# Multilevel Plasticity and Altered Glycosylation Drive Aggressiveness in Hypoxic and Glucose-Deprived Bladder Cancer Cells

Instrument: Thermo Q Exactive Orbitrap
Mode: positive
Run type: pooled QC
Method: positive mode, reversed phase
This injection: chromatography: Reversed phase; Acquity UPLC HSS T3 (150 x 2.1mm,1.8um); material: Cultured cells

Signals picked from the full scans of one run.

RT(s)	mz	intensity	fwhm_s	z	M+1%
474	98.985	1.1e5	7	-	-
474	412.777	1.1e5	120	-	-
474	136.038	1.0e5	15	-	-
474	259.631	9.3e4	5	-	-
474	211.109	8.5e4	5	-	-
474	199.130	6.1e4	57	-	-
474	147.092	5.4e4	78	-	-
474	175.081	5.1e4	33	-	-
475	309.206	1.1e5	5	-	-
475	129.128	6.2e4	29	-	-
475	188.958	5.7e4	83	-	-
475	114.096	5.2e4	8	-	-
475	149.029	4.8e4	17	-	-
476	225.029	1.1e5	189	-	-
476	269.211	5.9e4	13	-	-
478	155.118	5.1e4	12	-	-
478	134.060	4.7e4	17	-	-
478	91.055	4.6e4	8	-	-
478	534.503	4.2e4	11	-	-
478	166.955	4.1e4	15	-	-
479	272.934	6.0e4	53	-	-
480	434.339	2.0e5	17	-	-
480	386.255	7.8e4	91	-	-
480	273.955	4.8e4	45	-	-
480	141.110	4.3e4	13	-	-
482	305.175	2.1e5	11	-	-
482	280.993	1.7e5	185	-	-
482	149.117	9.2e4	135	-	-
482	102.007	6.2e4	44	-	-
482	321.242	5.3e4	5	-	-
483	127.982	4.5e4	15	-	-
483	152.947	4.5e4	16	-	-
483	214.126	4.3e4	11	-	-
484	159.117	5.4e4	33	-	-
484	114.096	5.0e4	19	-	-
484	102.038	4.7e4	12	-	-
484	149.030	4.5e4	8	-	-
486	287.198	2.6e5	7	-	-
486	271.227	1.3e5	11	-	-
486	247.206	1.0e5	9	-	-
486	435.343	6.3e4	13	-	-
487	249.185	2.5e5	8	-	-
487	253.216	7.2e4	9	-	-
488	259.139	9.1e4	5	-	-
488	84.012	5.6e4	25	-	-
488	447.347	4.9e4	16	-	-
490	235.169	1.6e5	9	-	-
490	370.368	6.4e4	5	-	-
490	123.049	6.1e4	60	-	-
490	116.053	5.9e4	52	-	-
491	365.136	9.2e4	5	-	-
491	219.113	4.9e4	9	-	-
492	136.016	1.6e5	64	-	-
492	288.142	7.5e4	5	-	-
492	83.015	4.4e4	24	-	-
494	482.361	2.6e5	8	-	-
494	241.216	8.2e4	31	-	-
495	352.306	3.5e5	8	-	-
495	269.209	3.3e5	8	-	-
495	151.097	3.1e5	12	-	-
495	267.157	2.6e5	7	-	-
495	171.102	2.1e5	7	-	-
495	115.039	2.0e5	7	-	-
495	107.071	1.7e5	9	-	-
495	335.279	1.6e5	7	-	-
495	313.235	1.5e5	8	-	-
495	264.253	1.4e5	7	-	-
495	193.143	4.3e4	28	-	-
495	179.143	4.3e4	12	-	-
496	355.224	3.5e5	7	-	-
496	442.389	9.6e4	11	-	-
496	109.085	6.3e4	95	-	-
496	282.905	5.8e4	29	-	-
496	159.157	4.9e4	29	-	-
496	152.947	4.8e4	13	-	-
496	205.159	4.6e4	23	-	-
498	215.125	1.3e5	192	-	-
498	183.138	5.3e4	12	-	-
498	174.067	4.4e4	37	-	-
498	181.159	4.1e4	17	-	-
499	480.345	3.2e5	11	1	24
499	157.083	1.4e5	123	-	-
500	206.190	1.2e5	7	-	-
500	156.984	1.2e5	190	-	-
500	141.110	6.3e4	17	-	-
500	161.107	5.4e4	33	-	-
500	128.144	4.7e4	19	-	-
502	313.961	7.2e4	75	-	-
502	306.243	6.7e4	5	-	-
502	115.958	5.4e4	57	-	-
502	135.102	5.3e4	28	-	-
502	102.062	4.7e4	9	-	-
503	370.355	1.1e5	12	-	-
504	365.136	2.9e5	11	1	23
504	195.174	5.6e4	33	-	-
504	172.133	5.6e4	29	-	-
504	83.086	4.8e4	28	-	-
504	103.095	4.8e4	17	-	-
504	167.143	4.6e4	17	-	-
506	105.034	1.0e5	15	-	-
506	349.162	9.3e4	9	-	-
506	495.475	4.7e4	7	-	-
506	174.089	4.6e4	12	-	-
507	317.209	1.4e5	5	-	-
507	464.313	1.1e5	8	-	-
507	202.014	5.0e4	33	-	-
507	190.122	4.6e4	9	-	-
508	421.232	2.3e5	7	-	-
508	343.154	2.3e5	12	-	-
508	277.180	1.6e5	5	-	-
508	219.607	1.5e5	5	-	-
508	312.253	1.5e5	5	-	-
508	199.094	1.4e5	5	-	-
508	405.259	1.0e5	5	-	-
508	360.180	9.4e4	15	-	-
508	214.126	4.2e4	12	-	-
510	286.237	1.5e5	5	-	-
511	169.046	2.0e5	127	-	-
511	172.153	6.7e4	94	-	-
511	206.100	4.7e4	11	-	-
512	447.347	4.6e4	5	-	-
512	472.488	4.1e4	8	-	-
514	261.242	6.1e4	8	-	-
514	271.188	5.9e4	41	-	-
515	508.376	5.9e4	5	-	-
515	168.138	4.7e4	17	-	-
516	358.201	3.3e5	7	1	28
516	239.070	2.7e5	7	-	-
516	397.096	2.5e5	5	-	-
516	412.248	2.1e5	7	-	-
516	132.081	2.0e5	16	-	-
516	114.124	5.5e4	23	-	-
516	175.081	4.9e4	16	-	-
518	259.190	2.1e5	5	-	-
518	369.225	1.6e5	5	-	-
518	506.360	8.4e4	12	-	-
518	195.174	5.8e4	12	-	-
519	114.095	4.6e4	12	-	-
520	456.404	1.9e5	8	-	-
520	103.956	5.7e4	28	-	-
522	251.200	1.2e5	7	-	-
522	185.115	7.8e4	117	-	-
522	157.105	6.9e4	28	-	-
522	247.206	6.7e4	25	-	-
523	228.232	8.9e4	7	-	-
524	149.070	2.1e5	5	-	-
524	724.525	8.8e4	140	-	-
524	447.347	5.4e4	12	-	-
526	378.087	3.1e5	8	-	-
526	246.007	2.7e5	8	-	-
526	155.529	2.5e5	8	-	-
526	324.217	1.8e5	25	-	-
526	431.099	1.4e5	8	-	-
526	284.166	1.4e5	20	-	-
526	419.113	1.3e5	8	-	-
526	287.034	1.3e5	8	-	-
526	271.056	1.2e5	5	-	-
526	172.052	1.2e5	8	-	-
526	388.160	1.2e5	8	-	-
526	352.248	9.2e4	6	-	-
526	209.590	8.2e4	5	-	-
526	327.197	7.7e4	26	-	-
527	347.134	3.1e5	8	-	-
527	343.096	3.0e5	9	-	-
527	658.252	2.1e5	6	-	-
527	305.620	2.0e5	6	-	-
527	147.540	2.0e5	8	-	-
527	326.133	1.4e5	5	-	-
527	307.138	7.9e4	5	-	-
528	290.144	3.4e5	6	-	-
528	342.167	2.6e5	9	-	-
528	134.060	2.6e5	8	-	-
528	389.111	1.7e5	5	-	-
528	744.551	1.1e5	67	-	-
528	163.016	9.7e4	8	-	-
528	223.063	7.3e4	5	-	-
528	327.119	7.2e4	6	-	-
528	718.536	6.2e4	9	-	-
529	209.088	2.9e5	9	-	-
529	286.170	2.7e5	20	-	-
529	279.184	2.5e5	8	-	-
529	192.094	1.6e5	8	-	-
529	207.571	1.3e5	9	-	-
529	301.278	1.0e5	5	-	-
529	164.063	8.3e4	6	-	-
531	273.185	3.1e5	7	-	-
531	564.322	2.5e5	17	-	-
531	370.355	6.8e4	34	-	-
531	97.065	6.4e4	57	-	-
531	85.065	5.2e4	37	-	-
532	228.232	7.7e4	5	-	-
532	175.081	5.2e4	19	-	-
535	297.242	1.0e5	27	-	-
535	524.371	9.7e4	7	-	-
535	399.770	9.2e4	35	-	-
535	255.232	6.0e4	64	-	-
535	156.984	5.4e4	13	-	-
535	104.031	5.2e4	9	-	-
535	186.981	4.7e4	13	-	-
535	147.081	4.6e4	26	-	-
536	136.038	8.1e4	11	-	-
536	142.976	6.6e4	28	-	-
536	279.231	6.5e4	47	-	-
536	81.071	6.2e4	49	-	-
536	227.201	6.1e4	22	-	-
536	145.122	4.7e4	8	-	-
537	225.029	6.0e4	15	-	-
537	168.025	5.3e4	15	-	-
537	91.028	5.0e4	8	-	-
539	307.227	2.6e5	7	-	-
539	324.253	2.6e5	7	-	-
539	99.532	9.7e4	28	-	-
539	124.076	5.3e4	50	-	-
539	197.154	4.7e4	28	-	-
540	283.224	2.7e5	8	-	-
540	107.071	1.4e5	12	-	-
541	278.269	2.5e5	8	-	-
541	149.073	1.4e5	15	-	-
541	327.251	7.4e4	8	-	-
541	336.128	5.6e4	35	-	-
541	385.754	5.6e4	19	-	-
541	136.030	5.5e4	35	-	-
541	750.541	4.5e4	12	-	-
541	141.037	4.3e4	8	-	-
543	170.118	3.3e5	7	-	-
543	153.091	2.3e5	7	-	-
543	273.206	2.3e5	7	-	-
543	352.246	1.9e5	5	-	-
543	135.979	1.5e5	38	-	-
543	152.107	8.0e4	7	-	-
543	151.075	5.5e4	13	-	-
543	164.126	5.5e4	66	-	-
543	138.028	4.8e4	54	-	-
543	174.135	4.6e4	9	-	-
543	133.065	4.1e4	9	-	-
544	149.018	1.2e5	12	-	-
544	240.180	7.4e4	250	-	-
544	275.258	5.8e4	12	-	-
544	195.102	5.0e4	8	-	-
544	174.067	4.9e4	38	-	-
544	195.138	4.3e4	27	-	-
545	228.232	2.7e5	7	-	-
545	151.096	2.4e5	404	-	-
545	336.311	1.4e5	12	-	-
545	528.498	1.1e5	137	-	-
545	514.483	8.3e4	133	-	-
545	174.092	8.3e4	65	-	-
545	498.460	5.5e4	12	-	-
545	207.174	5.3e4	43	-	-
545	447.347	5.2e4	24	-	-
545	468.389	5.1e4	9	-	-
545	190.957	4.6e4	24	-	-
547	436.355	1.8e5	16	1	31
547	179.118	7.3e4	66	-	-
547	380.337	6.8e4	16	-	-
547	413.266	5.8e4	39	-	-
547	319.284	5.6e4	7	-	-
547	211.133	5.6e4	64	-	-
547	177.164	5.4e4	42	-	-
547	424.363	5.3e4	11	-	-
547	319.152	5.2e4	26	-	-
547	247.226	4.8e4	32	-	-
547	168.138	4.7e4	34	-	-
547	101.079	4.5e4	20	-	-
548	378.266	1.9e5	12	-	-
548	157.083	8.8e4	84	-	-
548	90.092	7.0e4	83	-	-
548	546.399	6.7e4	5	-	-
549	537.166	7.4e4	95	-	-
549	331.002	5.5e4	70	-	-
549	245.136	5.3e4	15	-	-
551	138.091	6.7e4	93	-	-
551	502.374	6.1e4	5	-	-
552	414.321	9.9e4	9	-	-
552	331.224	9.4e4	5	-	-
552	369.125	9.2e4	9	-	-
552	139.075	5.0e4	34	-	-
552	149.132	4.7e4	23	-	-
552	249.185	4.7e4	22	-	-
553	299.258	1.9e5	14	-	-
553	326.269	1.5e5	8	-	-
553	370.295	1.3e5	9	-	-
553	546.353	7.7e4	5	-	-
553	281.247	6.4e4	54	-	-
553	174.189	4.7e4	11	-	-
553	81.053	3.7e4	8	-	-
555	188.128	2.5e5	5	-	-
555	170.118	1.7e5	7	-	-
555	321.240	8.1e4	16	-	-
555	114.124	4.9e4	50	-	-
555	594.527	4.2e4	16	-	-
556	136.016	1.2e5	31	-	-
556	118.086	3.7e4	11	-	-
556	147.984	3.7e4	9	-	-
558	551.539	6.2e4	91	-	-
559	291.231	1.1e5	7	-	-
559	123.100	1.0e5	526	-	-
559	211.169	4.6e4	31	-	-
560	505.460	4.9e4	14	-	-
560	247.206	4.4e4	16	-	-
562	305.247	7.4e4	28	-	-
562	419.316	6.9e4	8	-	-
562	812.613	4.3e4	14	-	-
562	174.135	4.2e4	7	-	-
563	322.274	1.0e5	5	-	-
563	720.552	1.0e5	112	-	-
563	105.070	6.9e4	88	-	-
563	177.102	5.6e4	84	-	-
563	498.460	4.9e4	12	-	-
563	511.507	4.8e4	20	-	-
563	81.394	4.1e4	8	-	-
564	307.226	8.5e4	7	-	-
564	705.525	4.0e4	12	-	-
566	675.542	1.2e5	89	1	47
566	537.523	4.1e4	16	-	-
566	145.122	4.1e4	23	-	-
568	116.053	1.1e5	124	-	-
568	658.508	6.0e4	15	-	-
568	563.538	3.9e4	14	-	-
568	745.592	3.6e4	18	-	-
570	172.115	1.9e5	9	-	-
570	215.125	1.7e5	96	-	-
570	383.070	1.3e5	8	-	-
570	424.097	8.1e4	7	-	-
570	550.386	5.8e4	7	-	-
570	136.005	5.2e4	18	-	-
570	193.143	4.9e4	19	-	-
571	425.214	1.9e5	5	-	-
571	149.018	6.0e4	14	-	-
571	136.038	5.3e4	11	-	-
571	197.154	4.4e4	7	-	-
571	181.159	3.8e4	8	-	-
572	293.247	2.8e5	12	-	-
572	614.482	9.7e4	19	-	-
572	185.115	5.6e4	66	-	-
572	207.159	5.1e4	84	-	-
574	186.222	5.9e4	200	-	-
574	354.285	4.7e4	22	-	-
574	174.189	4.5e4	11	-	-
574	538.163	4.4e4	15	-	-
575	133.101	3.1e5	7	-	-
575	228.232	3.1e5	8	-	-
575	336.326	2.7e5	7	-	-
575	584.394	2.0e5	5	-	-
575	556.441	1.8e5	7	-	-
575	149.096	1.5e5	8	-	-
575	289.237	1.5e5	5	-	-
575	147.080	4.8e4	7	-	-
575	128.144	4.8e4	46	-	-
577	570.457	1.4e5	29	-	-
577	706.590	5.8e4	61	-	-
577	114.059	4.7e4	10	-	-
578	512.415	2.1e5	7	-	-
578	725.556	6.2e4	50	-	-
578	207.174	4.2e4	11	-	-
579	468.389	2.8e5	7	-	-
579	526.431	1.9e5	41	1	35
581	424.363	3.0e5	7	-	-
581	482.405	2.3e5	41	1	29
581	199.169	2.2e5	10	-	-
581	111.117	1.9e5	10	-	-
581	783.570	1.1e5	111	-	-
581	287.221	9.1e4	10	-	-
581	161.107	6.8e4	100	-	-
581	101.079	4.9e4	10	-	-
581	195.138	4.8e4	14	-	-
581	790.572	4.1e4	27	-	-
582	292.284	3.5e5	7	-	-
582	319.284	3.4e5	7	-	-
582	438.379	2.2e5	31	1	23
582	297.240	2.2e5	10	-	-
582	394.353	2.1e5	30	1	20
582	136.016	1.3e5	53	-	-
582	704.523	1.1e5	112	-	-
582	754.534	7.0e4	65	-	-
582	745.592	5.2e4	35	-	-
582	511.507	5.0e4	26	-	-
582	168.138	5.0e4	33	-	-
582	413.266	4.4e4	8	-	-
582	721.556	4.1e4	33	-	-
582	498.460	4.0e4	20	-	-
582	721.590	3.7e4	12	-	-
583	289.274	1.1e5	27	-	-
583	812.613	6.7e4	56	-	-
583	306.300	5.5e4	30	-	-
583	221.154	4.5e4	12	-	-
585	780.551	1.4e5	108	-	-
585	350.326	1.4e5	42	-	-
585	377.326	6.1e4	10	-	-
585	270.315	4.5e4	10	-	-
585	199.130	4.5e4	31	-	-
586	117.091	4.9e4	64	-	-
587	237.185	4.1e4	19	-	-
589	135.102	4.6e4	8	-	-
589	147.080	3.9e4	10	-	-
590	135.980	9.6e4	7	-	-
590	515.351	6.8e4	7	-	-
590	211.169	4.2e4	22	-	-
590	198.185	4.2e4	23	-	-
591	363.172	3.5e5	5	-	-
